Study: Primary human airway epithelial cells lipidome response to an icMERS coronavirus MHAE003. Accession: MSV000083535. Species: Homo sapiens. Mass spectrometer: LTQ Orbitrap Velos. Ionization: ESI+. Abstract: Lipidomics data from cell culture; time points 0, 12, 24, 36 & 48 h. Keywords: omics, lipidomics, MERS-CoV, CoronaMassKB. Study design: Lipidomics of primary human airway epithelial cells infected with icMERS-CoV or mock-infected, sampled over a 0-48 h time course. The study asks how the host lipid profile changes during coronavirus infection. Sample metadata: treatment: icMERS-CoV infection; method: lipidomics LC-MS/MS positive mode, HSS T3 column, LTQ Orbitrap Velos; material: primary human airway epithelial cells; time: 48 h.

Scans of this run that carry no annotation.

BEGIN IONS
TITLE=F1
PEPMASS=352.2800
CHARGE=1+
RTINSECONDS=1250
335.394 195
208.136 175
163.194 999
END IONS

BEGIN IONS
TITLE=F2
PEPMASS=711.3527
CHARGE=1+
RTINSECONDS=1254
653.299 999
597.236 323
369.183 201
259.169 93
255.231 149
195.035 41
184.073 46
140.143 131
123.117 37
102.128 42
END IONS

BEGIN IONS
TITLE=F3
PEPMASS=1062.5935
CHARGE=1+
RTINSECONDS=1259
1045.808 999
1044.842 663
1000.039 173
977.975 264
957.844 191
950.060 125
925.448 146
877.824 135
622.599 140
544.585 223
END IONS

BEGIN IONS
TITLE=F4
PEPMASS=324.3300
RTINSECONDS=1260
297.348 126
294.367 95
279.330 426
269.106 127
268.181 999
264.269 168
184.236 238
156.147 122
123.053 86
108.999 97
END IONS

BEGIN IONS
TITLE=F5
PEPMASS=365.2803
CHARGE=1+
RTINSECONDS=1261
309.342 494
308.304 150
307.313 999
295.245 176
243.276 487
239.269 148
165.183 256
163.150 156
123.139 456
109.062 190
END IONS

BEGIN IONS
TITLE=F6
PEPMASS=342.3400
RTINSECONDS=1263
342.337 999
324.326 926
300.320 45
299.314 203
272.137 35
149.060 32
END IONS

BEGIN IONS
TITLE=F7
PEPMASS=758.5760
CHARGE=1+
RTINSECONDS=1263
758.576 623
646.451 999
604.452 31
564.373 86
184.073 348
140.143 45
138.128 95
END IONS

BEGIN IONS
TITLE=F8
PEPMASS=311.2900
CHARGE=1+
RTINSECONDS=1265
293.360 999
275.342 463
219.272 58
213.273 64
209.268 46
151.173 335
137.149 93
125.099 62
123.137 82
95.119 56
END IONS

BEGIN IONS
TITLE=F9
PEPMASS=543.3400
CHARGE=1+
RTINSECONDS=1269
526.676 389
525.535 999
524.576 209
498.569 215
487.513 459
485.542 358
483.538 201
482.571 170
481.521 159
469.570 207
END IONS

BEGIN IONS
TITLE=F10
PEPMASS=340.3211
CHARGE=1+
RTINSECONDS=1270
313.320 321
299.264 605
280.349 999
256.294 260
227.167 147
202.055 171
140.110 190
138.027 171
137.154 152
123.078 205
END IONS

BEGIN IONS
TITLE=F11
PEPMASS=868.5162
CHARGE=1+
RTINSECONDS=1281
821.766 309
736.656 177
654.543 620
581.548 359
571.510 146
499.459 369
453.424 389
371.328 999
298.272 174
216.149 310
END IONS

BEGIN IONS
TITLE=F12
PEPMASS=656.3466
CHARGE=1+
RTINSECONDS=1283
639.563 999
638.597 102
626.757 35
611.564 239
600.696 31
599.865 31
598.667 35
570.673 74
544.639 144
463.551 51
END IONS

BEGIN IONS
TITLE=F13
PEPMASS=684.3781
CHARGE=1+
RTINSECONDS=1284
639.321 999
621.310 60
611.326 796
583.258 227
555.264 54
527.195 53
433.154 172
377.092 61
369.183 587
235.125 53
END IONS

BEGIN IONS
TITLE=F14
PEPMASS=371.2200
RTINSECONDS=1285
316.016 101
315.290 999
287.329 77
END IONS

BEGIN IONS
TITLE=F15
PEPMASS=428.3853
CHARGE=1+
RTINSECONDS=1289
411.385 203
410.476 388
392.483 55
383.427 999
370.419 95
365.380 435
347.409 76
319.071 115
285.140 58
270.329 66
END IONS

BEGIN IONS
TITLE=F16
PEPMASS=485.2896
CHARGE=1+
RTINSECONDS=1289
467.512 382
466.532 98
439.520 101
427.454 107
421.435 122
351.291 597
335.285 140
333.287 225
169.117 183
133.095 999
END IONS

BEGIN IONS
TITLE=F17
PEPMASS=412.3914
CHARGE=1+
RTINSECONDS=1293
403.710 351
397.438 504
384.393 725
357.054 452
347.803 503
327.280 610
283.258 520
197.237 393
163.077 999
END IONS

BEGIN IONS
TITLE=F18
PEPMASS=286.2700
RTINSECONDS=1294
268.263 92
258.279 142
255.232 999
244.177 51
230.162 47
229.158 64
201.127 66
END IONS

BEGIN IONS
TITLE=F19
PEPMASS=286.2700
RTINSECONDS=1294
269.336 999
256.247 600
244.252 570
229.261 294
216.270 153
202.226 101
201.244 171
190.140 101
177.195 186
135.038 154
END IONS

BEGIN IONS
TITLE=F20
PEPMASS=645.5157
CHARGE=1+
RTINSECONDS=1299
627.586 165
615.766 83
601.757 999
600.650 74
589.514 92
533.576 835
532.689 78
508.666 104
490.553 82
489.595 130
END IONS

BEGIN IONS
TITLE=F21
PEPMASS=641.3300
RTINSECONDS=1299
641.327 746
613.332 999
585.264 223
584.260 52
435.159 61
434.157 78
371.188 256
370.185 253
369.182 143
216.123 53
END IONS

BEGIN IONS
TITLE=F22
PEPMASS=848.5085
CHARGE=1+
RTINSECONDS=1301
831.809 647
830.734 200
761.800 96
736.899 63
735.775 91
663.806 94
639.593 443
547.575 48
210.825 65
210.205 999
END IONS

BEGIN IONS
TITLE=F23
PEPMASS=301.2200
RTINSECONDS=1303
301.216 999
283.206 25
245.153 17
217.122 278
216.114 30
203.107 20
201.127 30
153.127 16
149.060 16
135.080 32
END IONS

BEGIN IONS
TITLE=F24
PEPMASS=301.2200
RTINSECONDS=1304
284.308 53
259.316 68
243.259 83
217.271 999
179.216 63
153.097 113
135.179 93
121.159 35
END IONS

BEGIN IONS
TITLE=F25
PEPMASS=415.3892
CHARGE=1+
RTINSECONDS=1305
397.310 39
397.277 36
359.177 999
303.114 71
271.133 41
167.104 288
149.060 80
123.116 34
109.101 35
END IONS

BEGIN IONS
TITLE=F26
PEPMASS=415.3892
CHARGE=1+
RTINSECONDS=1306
397.452 778
370.400 86
359.326 999
358.656 72
355.292 61
335.396 306
293.296 91
212.263 155
210.244 186
142.142 128
END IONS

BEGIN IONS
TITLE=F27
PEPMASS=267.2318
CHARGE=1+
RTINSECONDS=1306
267.228 999
249.220 250
210.185 161
165.164 168
151.148 187
137.132 345
123.117 392
109.101 454
97.101 187
95.086 454
END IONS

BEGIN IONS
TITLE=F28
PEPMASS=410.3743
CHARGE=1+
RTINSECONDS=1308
394.469 146
393.425 999
378.457 201
377.464 124
366.272 131
326.281 125
324.335 137
308.369 99
298.363 129
253.257 124
END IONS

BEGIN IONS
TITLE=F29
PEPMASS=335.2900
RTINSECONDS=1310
318.392 74
317.385 999
299.352 139
279.312 98
251.247 59
237.288 54
223.283 47
209.195 63
123.136 103
109.129 53
END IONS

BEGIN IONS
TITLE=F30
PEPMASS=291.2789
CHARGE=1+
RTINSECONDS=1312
245.300 393
233.267 702
217.240 999
207.266 843
203.237 615
151.169 661
149.185 548
137.153 383
135.103 736
123.106 445
END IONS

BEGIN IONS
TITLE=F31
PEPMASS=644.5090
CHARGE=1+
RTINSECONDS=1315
629.673 98
600.710 766
585.784 101
572.657 112
532.559 999
531.572 115
507.577 107
490.559 348
488.556 164
446.532 373
END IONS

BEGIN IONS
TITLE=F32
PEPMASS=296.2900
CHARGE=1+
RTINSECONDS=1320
268.325 68
240.226 999
199.238 107
185.046 66
184.147 828
164.938 75
141.187 72
139.930 147
139.084 79
95.109 66
END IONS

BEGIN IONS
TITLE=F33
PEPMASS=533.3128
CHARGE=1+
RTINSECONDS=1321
488.384 34
461.396 56
447.334 42
421.316 999
379.318 391
267.193 101
149.059 41
138.128 32
123.117 55
116.107 119
END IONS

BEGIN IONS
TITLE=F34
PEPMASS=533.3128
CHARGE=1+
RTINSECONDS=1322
516.553 39
515.616 214
514.651 41
505.716 44
497.668 88
477.504 75
475.547 64
473.509 49
422.399 42
421.515 999
END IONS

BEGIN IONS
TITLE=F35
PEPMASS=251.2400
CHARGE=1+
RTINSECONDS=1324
234.254 832
174.974 112
166.144 88
149.166 999
141.129 187
139.026 513
135.092 441
113.152 320
111.117 811
97.132 635
END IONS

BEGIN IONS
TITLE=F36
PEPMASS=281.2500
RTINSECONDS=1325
246.307 999
221.258 213
211.198 758
197.244 693
195.223 290
182.177 215
167.191 468
135.176 215
123.148 607
95.134 336
END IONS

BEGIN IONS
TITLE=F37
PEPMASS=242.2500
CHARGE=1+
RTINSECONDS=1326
206.261 999
197.057 433
183.991 739
183.121 525
169.154 240
150.144 464
139.917 301
138.895 271
127.160 385
110.851 440
END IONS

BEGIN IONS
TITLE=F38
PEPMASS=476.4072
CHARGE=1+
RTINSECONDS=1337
365.400 204
364.434 999
209.260 41
END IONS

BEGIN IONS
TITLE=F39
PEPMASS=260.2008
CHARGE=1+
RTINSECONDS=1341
232.271 421
225.899 427
225.119 874
217.225 999
215.266 730
205.108 873
180.169 236
178.227 287
135.137 420
129.084 231
END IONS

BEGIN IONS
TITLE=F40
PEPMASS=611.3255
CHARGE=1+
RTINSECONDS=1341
611.326 499
555.266 176
433.153 77
369.182 999
356.070 70
331.130 163
313.120 111
243.151 300
181.026 505
177.164 164
END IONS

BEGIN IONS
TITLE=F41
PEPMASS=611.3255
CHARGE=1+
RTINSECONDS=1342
593.621 116
555.418 803
551.657 35
499.522 33
433.346 202
387.418 107
369.379 999
356.216 328
355.222 220
331.279 81
END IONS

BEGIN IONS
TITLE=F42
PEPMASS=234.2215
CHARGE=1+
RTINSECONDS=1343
217.260 575
206.255 106
174.157 999
164.800 74
164.145 468
163.200 263
150.195 438
137.127 54
123.152 139
112.075 54
END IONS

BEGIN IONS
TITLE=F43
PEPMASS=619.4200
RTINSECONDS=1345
583.384 116
581.379 505
367.259 72
309.278 999
227.200 137
216.123 120
177.112 72
171.138 137
133.086 231
122.054 82
END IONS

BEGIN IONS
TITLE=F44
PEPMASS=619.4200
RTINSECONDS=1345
611.120 933
601.733 39
583.583 243
581.607 999
506.716 32
310.232 31
END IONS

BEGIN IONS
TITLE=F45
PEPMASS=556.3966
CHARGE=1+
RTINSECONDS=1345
556.397 422
184.073 215
104.107 999
END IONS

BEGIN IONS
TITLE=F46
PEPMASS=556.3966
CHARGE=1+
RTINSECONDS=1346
539.617 967
538.591 999
537.697 212
513.702 352
511.623 291
500.552 223
497.555 366
496.595 190
493.558 514
444.477 395
END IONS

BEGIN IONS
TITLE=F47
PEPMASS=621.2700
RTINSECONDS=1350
621.273 999
565.210 533
509.399 137
509.150 52
508.396 364
465.391 17
433.117 39
397.273 24
396.271 105
353.266 21
END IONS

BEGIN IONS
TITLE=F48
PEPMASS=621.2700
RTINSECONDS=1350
613.131 63
612.435 37
565.420 830
509.555 365
508.575 999
397.436 72
396.426 243
309.382 39
END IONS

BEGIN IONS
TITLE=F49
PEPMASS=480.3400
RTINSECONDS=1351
463.494 239
462.521 999
445.674 32
433.706 55
429.438 40
424.482 30
419.338 109
417.469 82
181.101 57
END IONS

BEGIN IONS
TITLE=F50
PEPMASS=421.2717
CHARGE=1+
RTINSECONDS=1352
267.288 483
266.284 999
END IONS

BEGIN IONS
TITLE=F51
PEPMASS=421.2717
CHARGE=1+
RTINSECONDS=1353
404.423 66
403.446 710
402.466 84
376.369 342
375.401 85
365.386 74
363.397 77
299.245 107
258.245 71
155.053 999
END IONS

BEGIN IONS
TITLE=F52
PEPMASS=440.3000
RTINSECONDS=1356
440.305 797
422.293 612
420.293 45
366.266 211
286.301 620
285.298 278
284.295 311
268.291 999
267.288 482
266.284 733
END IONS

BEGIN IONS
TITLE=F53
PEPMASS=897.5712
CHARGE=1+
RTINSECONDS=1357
836.774 47
785.920 46
765.767 37
764.780 32
581.628 62
481.487 39
461.299 31
460.406 999
417.365 109
399.456 33
END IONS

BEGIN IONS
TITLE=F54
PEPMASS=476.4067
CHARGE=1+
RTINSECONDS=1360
459.435 38
433.452 98
431.395 72
420.488 49
415.343 97
364.412 999
363.393 88
235.224 32
209.242 45
END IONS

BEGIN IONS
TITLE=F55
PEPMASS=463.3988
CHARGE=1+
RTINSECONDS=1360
445.496 71
391.474 50
352.065 83
351.359 999
309.360 241
197.198 31
END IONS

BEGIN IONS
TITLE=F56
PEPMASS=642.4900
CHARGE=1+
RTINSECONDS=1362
625.735 62
624.686 476
612.713 999
596.736 64
556.636 430
530.586 120
512.556 94
489.585 161
488.587 43
475.689 62
END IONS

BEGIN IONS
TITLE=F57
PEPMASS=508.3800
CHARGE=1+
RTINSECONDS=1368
491.486 515
490.526 752
489.678 167
463.459 135
421.437 216
406.397 365
396.385 999
395.446 105
367.377 268
104.131 663
END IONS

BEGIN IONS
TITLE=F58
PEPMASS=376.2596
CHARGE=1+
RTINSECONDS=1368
358.413 999
348.399 72
341.333 82
331.322 71
320.284 205
319.321 120
317.339 106
302.334 117
293.287 268
209.228 76
END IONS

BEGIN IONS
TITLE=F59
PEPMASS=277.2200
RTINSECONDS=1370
259.271 953
203.182 521
175.177 999
165.171 352
163.152 251
151.142 207
149.087 238
137.143 212
135.096 356
111.148 249
END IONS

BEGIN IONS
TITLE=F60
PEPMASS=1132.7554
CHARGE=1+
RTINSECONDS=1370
309.279 999
227.200 235
199.169 54
171.138 264
155.070 41
133.086 94
99.044 35
END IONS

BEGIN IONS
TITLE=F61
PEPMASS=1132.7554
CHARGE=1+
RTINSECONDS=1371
1116.005 999
1115.402 128
807.704 36
353.426 32
309.320 387
END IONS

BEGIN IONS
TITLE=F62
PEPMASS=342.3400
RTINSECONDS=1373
326.239 368
297.330 484
286.300 999
258.300 405
240.289 288
170.160 264
151.189 583
136.137 760
135.164 885
123.100 527
END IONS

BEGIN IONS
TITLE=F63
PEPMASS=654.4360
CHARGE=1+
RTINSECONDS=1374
636.693 170
609.521 746
598.553 130
593.624 69
591.652 65
553.505 435
542.620 114
541.601 90
341.373 999
285.282 200
END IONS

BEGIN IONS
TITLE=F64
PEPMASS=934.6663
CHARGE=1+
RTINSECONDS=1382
917.940 999
917.256 118
873.882 37
635.579 32
415.468 50
284.000 50
283.344 500
END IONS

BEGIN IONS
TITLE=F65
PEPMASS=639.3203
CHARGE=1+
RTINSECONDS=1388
621.511 56
612.151 66
611.522 999
583.467 292
433.334 34
369.364 113
END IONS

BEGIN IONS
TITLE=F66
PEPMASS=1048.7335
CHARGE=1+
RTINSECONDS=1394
1031.904 999
723.667 34
441.403 71
353.415 71
335.407 38
END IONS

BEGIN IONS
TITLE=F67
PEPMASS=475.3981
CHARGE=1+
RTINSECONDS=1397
419.423 968
363.448 999
END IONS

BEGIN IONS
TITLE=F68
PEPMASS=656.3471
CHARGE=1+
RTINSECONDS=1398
639.615 250
638.647 393
611.600 999
610.660 258
598.662 136
596.609 156
580.681 419
579.663 116
544.537 210
543.730 188
END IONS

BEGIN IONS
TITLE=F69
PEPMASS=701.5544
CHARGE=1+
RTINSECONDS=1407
684.669 259
683.807 551
665.797 283
656.610 312
645.438 226
643.688 999
641.686 406
638.725 426
589.717 516
588.703 210
END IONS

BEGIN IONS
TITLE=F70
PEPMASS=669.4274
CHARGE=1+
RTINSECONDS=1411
639.320 574
613.269 462
583.258 779
433.153 729
387.193 522
377.091 265
369.182 999
331.130 480
199.169 518
171.138 542
END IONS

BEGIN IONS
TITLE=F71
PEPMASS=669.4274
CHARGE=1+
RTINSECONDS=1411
651.645 123
639.513 999
618.793 97
613.454 896
609.646 72
583.412 134
518.680 74
517.925 163
476.847 97
475.537 232
END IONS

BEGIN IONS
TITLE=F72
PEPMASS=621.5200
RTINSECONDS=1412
621.521 999
565.210 40
509.395 536
508.392 271
467.397 48
466.393 42
397.269 178
396.267 229
395.264 78
354.268 42
END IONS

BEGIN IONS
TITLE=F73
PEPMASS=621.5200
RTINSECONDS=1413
603.585 92
565.396 66
510.184 42
509.523 999
508.545 536
507.501 106
466.559 49
397.388 164
396.369 189
395.369 83
END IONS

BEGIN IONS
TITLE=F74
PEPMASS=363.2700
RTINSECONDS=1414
348.344 237
346.327 96
345.427 999
327.398 84
307.277 502
291.316 362
289.315 181
247.262 160
209.249 921
191.207 76
END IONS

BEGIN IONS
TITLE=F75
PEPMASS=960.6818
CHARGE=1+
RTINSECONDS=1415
944.682 41
943.948 999
943.089 114
635.603 32
441.517 59
353.435 59
END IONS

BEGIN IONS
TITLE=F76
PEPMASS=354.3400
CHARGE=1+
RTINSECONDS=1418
338.388 154
335.415 158
298.335 638
297.337 263
253.295 166
239.287 134
213.268 131
175.164 771
125.152 151
103.100 999
END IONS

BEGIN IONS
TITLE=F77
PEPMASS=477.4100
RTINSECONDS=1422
462.544 77
365.426 173
364.449 999
363.437 365
323.390 37
209.244 36
END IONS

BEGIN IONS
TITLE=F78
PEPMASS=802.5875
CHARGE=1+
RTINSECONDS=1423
785.813 999
785.200 135
415.474 47
END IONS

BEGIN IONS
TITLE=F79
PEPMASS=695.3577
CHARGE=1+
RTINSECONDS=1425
687.080 683
678.762 482
677.843 891
676.772 483
659.791 314
639.630 999
635.657 263
634.755 236
611.811 410
594.702 236
END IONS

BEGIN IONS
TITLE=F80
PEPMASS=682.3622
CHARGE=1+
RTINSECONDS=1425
637.304 559
581.242 999
525.180 168
393.086 34
END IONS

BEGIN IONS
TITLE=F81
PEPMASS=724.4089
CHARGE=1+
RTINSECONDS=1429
707.469 551
706.680 943
705.897 308
681.750 262
661.671 284
660.872 258
638.397 344
637.508 999
625.866 672
611.627 241
END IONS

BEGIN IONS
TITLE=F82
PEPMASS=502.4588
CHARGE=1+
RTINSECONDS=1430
391.116 54
390.468 999
140.177 56
END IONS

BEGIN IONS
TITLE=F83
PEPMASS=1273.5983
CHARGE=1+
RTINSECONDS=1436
637.501 999
581.432 417
525.371 133
END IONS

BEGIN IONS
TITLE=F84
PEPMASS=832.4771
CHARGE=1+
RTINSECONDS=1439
823.646 123
815.785 256
814.862 999
720.829 277
700.810 245
647.949 285
503.483 184
429.240 149
355.213 471
184.210 135
END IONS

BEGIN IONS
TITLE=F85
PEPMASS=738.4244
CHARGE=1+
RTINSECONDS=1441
721.546 211
720.633 261
682.611 98
678.543 121
639.615 999
638.618 363
637.591 472
599.458 105
583.598 79
544.672 80
END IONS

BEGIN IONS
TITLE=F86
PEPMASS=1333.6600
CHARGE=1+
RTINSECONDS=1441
1329.921 438
1311.649 999
1106.701 406
1055.325 490
934.083 568
848.046 580
771.842 548
697.710 686
502.070 491
497.045 404
END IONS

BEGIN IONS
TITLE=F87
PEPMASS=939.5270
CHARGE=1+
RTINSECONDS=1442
922.043 999
908.954 492
907.971 568
896.421 373
827.027 461
786.108 374
661.617 393
659.789 947
637.641 591
621.750 958
END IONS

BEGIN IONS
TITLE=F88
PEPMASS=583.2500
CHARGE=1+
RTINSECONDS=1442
583.249 418
527.186 323
526.184 999
525.180 152
470.121 232
395.092 118
394.090 489
393.086 378
338.027 283
337.024 390
END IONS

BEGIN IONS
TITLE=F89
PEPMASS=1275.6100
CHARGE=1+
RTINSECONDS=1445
639.509 633
638.588 999
637.496 703
583.531 236
582.444 364
581.383 328
527.361 92
526.339 64
525.382 152
469.321 32
END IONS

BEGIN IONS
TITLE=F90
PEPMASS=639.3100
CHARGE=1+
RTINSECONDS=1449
639.312 167
583.249 999
582.246 206
527.186 291
526.184 142
395.092 62
394.089 82
393.086 49
337.024 31
END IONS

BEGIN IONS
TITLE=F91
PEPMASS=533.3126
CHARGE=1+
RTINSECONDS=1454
517.618 54
515.511 343
514.526 116
421.410 258
420.428 999
419.444 238
392.433 368
391.412 222
378.386 103
377.352 109
END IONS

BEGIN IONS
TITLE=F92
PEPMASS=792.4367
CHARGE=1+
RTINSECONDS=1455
775.550 177
774.642 556
761.005 110
706.842 97
680.796 219
659.565 134
607.832 999
606.773 196
605.794 339
594.658 111
END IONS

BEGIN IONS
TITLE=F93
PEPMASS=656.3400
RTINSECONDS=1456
639.322 159
611.422 999
581.225 437
544.452 197
543.444 613
525.170 377
502.421 230
377.262 933
376.260 941
140.143 262
END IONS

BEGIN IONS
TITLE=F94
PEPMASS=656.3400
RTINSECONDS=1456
640.443 57
639.482 999
611.621 123
610.664 65
544.665 41
543.611 167
542.702 52
502.595 65
END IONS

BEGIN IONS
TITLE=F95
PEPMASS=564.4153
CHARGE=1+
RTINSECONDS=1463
546.607 53
508.526 434
481.415 35
480.532 999
END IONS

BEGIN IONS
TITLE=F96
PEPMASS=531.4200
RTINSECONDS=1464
516.663 45
513.550 46
419.477 999
END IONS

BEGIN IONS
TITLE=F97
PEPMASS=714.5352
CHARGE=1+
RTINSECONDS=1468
697.714 999
696.767 79
669.527 656
415.450 39
283.346 370
END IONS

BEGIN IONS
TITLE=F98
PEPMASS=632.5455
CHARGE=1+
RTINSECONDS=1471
632.546 770
520.420 648
478.423 33
408.295 999
254.172 82
END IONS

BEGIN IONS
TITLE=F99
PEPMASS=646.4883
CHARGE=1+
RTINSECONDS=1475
631.674 147
599.706 148
541.677 84
534.635 999
533.912 40
492.602 61
422.499 139
END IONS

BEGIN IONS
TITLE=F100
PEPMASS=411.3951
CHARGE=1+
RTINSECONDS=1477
394.414 122
393.431 999
379.439 142
375.453 83
365.389 85
355.342 459
353.407 44
351.398 77
221.142 107
217.168 51
END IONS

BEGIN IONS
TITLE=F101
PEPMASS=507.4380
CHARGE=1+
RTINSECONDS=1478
448.473 33
447.512 52
396.210 72
395.475 999
283.320 273
END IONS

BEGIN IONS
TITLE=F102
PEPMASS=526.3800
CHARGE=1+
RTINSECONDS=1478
509.514 62
508.527 999
507.527 605
506.559 44
186.087 39
185.088 84
184.111 188
END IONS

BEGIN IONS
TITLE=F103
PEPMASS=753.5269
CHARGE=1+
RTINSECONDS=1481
753.527 999
735.518 85
652.443 83
651.459 55
551.359 150
467.302 105
450.275 304
376.260 75
366.218 78
277.191 61
END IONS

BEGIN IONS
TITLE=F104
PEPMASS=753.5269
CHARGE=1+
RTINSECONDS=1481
735.730 999
652.671 471
651.702 283
568.542 131
551.560 506
467.449 148
450.446 993
449.447 104
366.367 118
277.322 122
END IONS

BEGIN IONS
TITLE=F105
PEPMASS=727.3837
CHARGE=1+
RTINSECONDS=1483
710.705 51
709.692 172
708.634 71
670.538 58
669.494 999
667.720 106
633.777 42
628.756 53
615.732 54
370.386 60
END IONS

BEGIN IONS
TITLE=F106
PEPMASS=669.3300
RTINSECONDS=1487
669.331 926
613.269 999
557.206 282
369.182 560
313.120 109
283.109 46
181.026 41
END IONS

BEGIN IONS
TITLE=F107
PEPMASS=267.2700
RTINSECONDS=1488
250.261 523
212.039 286
211.250 711
209.255 629
194.206 124
169.209 371
166.003 114
151.171 756
123.127 999
99.120 242
END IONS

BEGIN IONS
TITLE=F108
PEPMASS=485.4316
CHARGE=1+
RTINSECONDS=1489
466.662 837
449.477 631
443.444 732
424.668 283
423.439 279
421.518 289
411.471 520
363.404 999
345.376 296
300.679 217
END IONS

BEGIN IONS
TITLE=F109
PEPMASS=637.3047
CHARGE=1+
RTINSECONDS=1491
637.303 176
581.242 999
525.180 385
469.118 37
393.086 177
337.024 58
END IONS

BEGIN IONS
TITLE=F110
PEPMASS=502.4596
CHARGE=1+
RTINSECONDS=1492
485.531 225
484.563 201
483.554 47
459.455 38
446.498 55
443.534 34
439.513 66
389.476 210
363.440 999
251.293 66
END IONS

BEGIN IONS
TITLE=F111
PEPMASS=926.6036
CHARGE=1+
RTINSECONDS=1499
909.670 280
814.846 169
813.826 110
613.622 49
569.592 44
309.351 999
END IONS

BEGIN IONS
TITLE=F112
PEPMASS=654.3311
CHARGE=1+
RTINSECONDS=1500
637.589 999
636.659 253
609.804 100
598.537 103
597.841 226
582.735 117
542.678 671
515.674 96
486.593 148
389.471 129
END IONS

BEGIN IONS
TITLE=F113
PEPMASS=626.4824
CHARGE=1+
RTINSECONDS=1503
514.373 213
283.263 999
133.086 67
END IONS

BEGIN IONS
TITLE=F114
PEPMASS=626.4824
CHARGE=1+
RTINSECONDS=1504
610.272 44
609.643 999
608.788 104
514.558 339
END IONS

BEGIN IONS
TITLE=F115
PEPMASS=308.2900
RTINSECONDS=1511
267.311 410
263.821 462
245.138 706
222.750 375
194.212 999
177.062 590
END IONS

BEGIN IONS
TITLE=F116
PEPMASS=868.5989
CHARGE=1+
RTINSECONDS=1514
851.872 730
850.804 132
781.942 51
756.849 176
683.842 72
487.587 76
431.451 63
309.382 77
227.874 127
227.245 999
END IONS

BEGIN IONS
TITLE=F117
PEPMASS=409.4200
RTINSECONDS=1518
392.483 308
377.440 49
353.347 129
351.430 73
349.403 46
287.300 160
231.236 37
149.180 71
140.135 999
123.143 46
END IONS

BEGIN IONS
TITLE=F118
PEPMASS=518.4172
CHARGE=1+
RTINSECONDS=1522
501.440 89
500.563 148
473.463 54
458.523 149
444.526 271
441.423 45
406.408 999
321.373 299
149.040 55
138.113 57
END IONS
